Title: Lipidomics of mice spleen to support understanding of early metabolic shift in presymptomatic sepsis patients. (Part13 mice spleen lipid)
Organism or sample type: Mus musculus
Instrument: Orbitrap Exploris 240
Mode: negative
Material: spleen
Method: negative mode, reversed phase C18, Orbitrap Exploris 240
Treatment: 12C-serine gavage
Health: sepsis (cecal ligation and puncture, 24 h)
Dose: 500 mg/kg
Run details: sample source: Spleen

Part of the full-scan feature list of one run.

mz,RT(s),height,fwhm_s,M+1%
956.122,572,3.8e5,13,-
1043.180,572,3.5e5,10,-
889.197,573,2.2e6,10,82
1009.123,573,1.5e6,15,-
461.116,573,1.4e6,23,-
953.122,573,7.9e5,16,-
849.110,573,4.1e5,10,72
974.197,573,3.7e5,13,59
892.189,574,9.8e5,13,-
934.214,574,6.3e5,12,-
463.113,574,3.3e5,8,29
937.207,574,3.1e5,9,-
921.150,575,2.1e6,10,-
922.151,575,1.9e6,9,78
970.203,575,1.7e6,11,75
977.171,575,1.7e6,12,89
875.145,575,1.5e6,11,-
876.145,575,1.4e6,10,85
962.079,575,1.0e6,11,64
667.141,575,3.8e5,12,68
972.106,575,2.6e6,14,72
960.078,575,8.1e5,8,60
1010.122,575,7.4e5,15,-
760.529,575,2.8e5,8,45
970.108,576,2.3e6,14,79
996.094,576,2.1e6,13,94
801.126,576,1.4e6,12,72
597.100,576,4.5e5,12,42
579.070,576,2.8e5,12,37
750.543,577,1.3e6,12,47
595.100,577,1.2e6,12,-
975.104,577,7.5e5,14,64
1070.114,577,4.6e5,9,97
982.227,577,1.1e6,12,88
981.226,577,1.1e6,12,-
1080.143,577,5.6e5,10,108
1073.108,577,4.1e5,8,72
1051.195,577,2.7e5,7,75
1017.202,579,4.2e5,9,98
1072.109,579,5.9e5,9,-
1082.141,579,5.0e5,9,74
1095.219,580,6.8e5,9,98
596.101,580,6.5e5,13,-
1019.200,580,5.4e5,10,71
766.539,581,2.2e6,10,47
788.544,581,1.7e6,13,50
572.481,582,1.6e6,8,39
599.500,582,9.3e5,8,39
671.398,582,4.8e5,8,42
681.427,583,2.9e5,8,43
299.002,583,2.8e5,43,-
650.497,583,1.0e6,7,41
661.369,583,4.7e5,8,46
791.143,584,3.0e5,10,60
1247.102,584,3.0e5,10,-
1268.026,584,3.0e5,9,70
1249.103,584,3.0e5,11,73
1013.089,585,1.6e6,8,98
493.242,585,3.5e5,44,27
857.600,585,3.1e5,10,-
743.139,586,1.4e6,11,70
995.075,586,8.2e5,13,-
877.214,586,6.4e5,10,84
594.123,586,5.7e5,10,-
462.116,586,5.3e5,11,-
789.144,586,4.7e5,10,78
297.047,586,7.4e5,14,-
920.497,586,6.0e5,11,53
445.085,586,3.6e5,10,39
1248.104,586,2.9e5,10,-
1052.535,586,2.7e5,11,62
858.526,587,8.4e5,11,53
984.549,587,4.9e5,12,56
507.121,587,4.6e5,12,-
988.484,587,2.9e5,11,60
593.122,588,1.0e6,10,-
922.578,588,8.4e5,12,57
967.182,588,5.5e5,15,82
1051.149,588,4.5e5,10,82
1050.150,588,4.0e5,11,-
595.123,588,3.3e5,9,39
844.562,588,3.1e5,11,51
998.076,588,6.1e5,13,-
1043.120,588,3.7e5,22,-
878.128,588,2.8e5,9,-
1032.091,589,3.8e5,26,-
1066.073,590,2.7e5,15,86
898.578,590,3.4e5,13,58
963.119,591,1.7e6,10,88
984.042,591,1.2e6,10,60
992.073,591,1.1e6,9,74
1037.120,591,1.1e6,10,90
982.044,591,1.1e6,10,86
1056.043,591,1.0e6,10,84
1040.120,591,1.0e6,16,64
977.149,591,7.0e5,12,90
1033.090,591,2.8e5,31,-
986.043,593,7.9e5,10,67
1052.009,594,2.9e5,9,-
1028.160,594,1.3e6,12,58
1046.014,594,1.1e6,9,82
956.123,594,3.8e5,13,58
1048.012,595,1.5e6,10,68
966.110,595,1.0e6,13,70
880.607,595,9.8e5,12,62
690.508,595,6.5e5,9,39
1088.153,595,4.6e5,7,-
1037.983,595,4.1e5,9,77
1139.154,596,7.2e5,9,98
1089.162,596,5.2e5,6,93
1063.135,596,4.6e5,9,72
976.132,596,3.8e5,10,-
1061.137,596,3.7e5,9,96
1113.135,596,3.1e5,9,94
1198.029,596,3.5e5,11,74
1162.054,596,2.8e5,9,78
968.103,597,8.1e5,10,59
947.178,597,6.0e5,16,83
793.554,597,4.2e5,22,-
958.070,597,4.1e5,11,70
956.072,598,2.8e5,11,78
221.842,599,4.2e5,43,-
219.845,601,6.4e5,33,-
207.837,601,3.6e5,35,-
205.840,602,3.5e5,24,-
1082.120,604,1.1e6,9,91
1046.200,604,6.0e5,11,98
1097.198,604,1.4e6,10,87
1088.124,604,2.6e5,10,54
1021.183,605,2.1e6,11,74
1019.182,605,1.7e6,10,93
748.528,605,8.4e5,11,47
998.094,605,4.0e5,10,64
1053.168,605,8.5e5,14,94
1006.120,606,3.3e5,10,-
1075.093,607,1.1e6,16,-
743.139,607,2.0e6,12,72
983.205,607,1.8e6,13,89
595.101,608,1.8e6,8,52
972.193,608,4.3e5,10,-
943.185,608,4.2e5,10,78
727.107,608,4.0e5,8,71
907.208,608,3.1e5,10,-
909.207,608,2.8e5,8,54
1029.192,609,9.2e5,5,96
817.157,609,8.2e5,10,72
1136.065,609,7.7e5,12,89
1128.035,609,5.8e5,11,79
724.528,609,4.4e5,11,46
1095.055,609,3.8e5,11,64
1126.035,609,3.3e5,11,101
1074.093,609,1.7e6,16,-
1072.095,609,1.5e6,16,90
1102.087,609,1.3e6,12,78
1090.059,609,6.3e5,10,91
1128.168,609,6.0e5,10,96
772.594,609,3.1e5,10,63
1001.172,610,1.0e6,9,98
1076.092,610,7.1e5,16,59
803.105,611,2.7e6,10,74
1007.165,611,2.7e6,9,80
1003.170,611,1.2e6,9,67
1100.089,611,1.1e6,12,92
1138.063,611,9.2e5,12,85
898.152,611,9.1e5,10,40
1079.188,611,8.0e5,9,82
1011.203,611,7.1e5,8,95
921.150,611,5.5e5,8,76
807.103,611,5.0e5,9,32
899.581,611,4.2e5,13,38
1011.152,611,3.7e5,11,-
1092.058,611,9.5e5,12,78
1127.167,611,6.0e5,10,-
820.562,611,2.9e5,11,-
1028.535,612,2.6e5,12,70
898.578,613,7.7e5,10,-
960.549,613,4.0e5,12,-
856.606,613,6.9e5,20,-
784.511,613,2.6e5,12,-
716.523,615,2.7e6,16,42
1216.089,616,2.3e6,3,93
1036.116,616,2.2e6,3,94
1208.059,616,1.9e6,5,67
239.949,616,1.9e6,3,-
1082.123,616,1.6e6,3,90
1206.061,616,1.4e6,5,104
225.897,616,1.4e6,3,-
221.025,616,1.4e6,3,-
231.932,616,1.3e6,3,-
1066.085,616,9.0e5,3,94
1110.120,616,8.9e5,3,106
1221.106,616,6.6e5,3,108
215.868,616,6.4e5,6,-
1080.135,616,5.6e5,6,-
1050.150,616,5.5e5,3,82
778.561,616,4.9e5,3,46
1145.088,616,4.7e5,3,65
227.894,616,4.7e5,4,-
229.921,616,4.1e5,5,-
217.866,616,3.5e5,8,-
